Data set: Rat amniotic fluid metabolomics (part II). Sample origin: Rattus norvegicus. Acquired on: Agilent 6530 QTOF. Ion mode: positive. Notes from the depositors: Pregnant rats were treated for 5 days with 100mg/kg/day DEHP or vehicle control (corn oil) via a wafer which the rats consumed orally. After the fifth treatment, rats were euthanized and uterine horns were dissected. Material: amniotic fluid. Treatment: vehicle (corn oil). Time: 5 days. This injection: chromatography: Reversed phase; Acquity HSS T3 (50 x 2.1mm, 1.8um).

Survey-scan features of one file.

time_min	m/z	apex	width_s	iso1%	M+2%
18.39	461.194	2.1e3	5	-	-
18.40	279.141	3.7e3	4	-	-
18.40	295.112	2.9e3	5	20	-
18.44	253.172	2.0e3	7	-	-
18.45	437.195	5.0e3	5	31	7
18.45	194.118	3.6e3	87	-	-
18.47	269.135	2.2e3	8	-	-
18.48	140.962	2.5e3	21	-	-
18.50	554.248	2.8e3	7	-	-
18.50	251.164	2.3e3	12	-	-
18.50	274.149	2.0e3	3	-	-
18.50	273.146	9.4e3	4	14	-
18.54	127.985	5.2e3	277	-	-
18.55	305.173	2.7e3	8	-	-
18.56	294.205	3.3e3	5	-	-
18.57	272.222	2.8e3	5	-	-
18.58	290.210	3.4e3	5	-	-
18.58	173.977	2.0e3	9	-	-
18.63	519.330	2.6e3	4	35	-
18.65	256.132	7.0e3	5	21	-
18.65	419.242	4.3e3	5	-	-
18.65	144.984	3.4e3	145	-	-
18.66	221.153	1.9e3	9	-	-
18.68	311.218	2.1e3	7	-	-
18.70	583.254	1.0e4	5	32	-
18.70	304.300	2.7e3	7	35	-
18.70	582.249	2.2e3	4	-	-
18.70	228.196	7.6e3	6	20	-
18.70	645.290	2.5e3	4	40	-
18.71	143.032	2.5e3	21	-	-
18.72	140.962	2.6e3	6	-	-
18.75	173.973	2.1e3	62	-	-
18.76	220.167	7.5e3	5	-	-
18.76	198.185	5.9e3	4	-	-
18.79	140.993	4.7e3	33	-	-
18.79	315.157	2.8e3	4	27	-
18.81	351.187	4.3e3	4	-	-
18.85	140.962	2.5e3	11	-	-
18.85	333.242	5.5e3	4	-	-
18.85	435.213	1.9e3	3	-	-
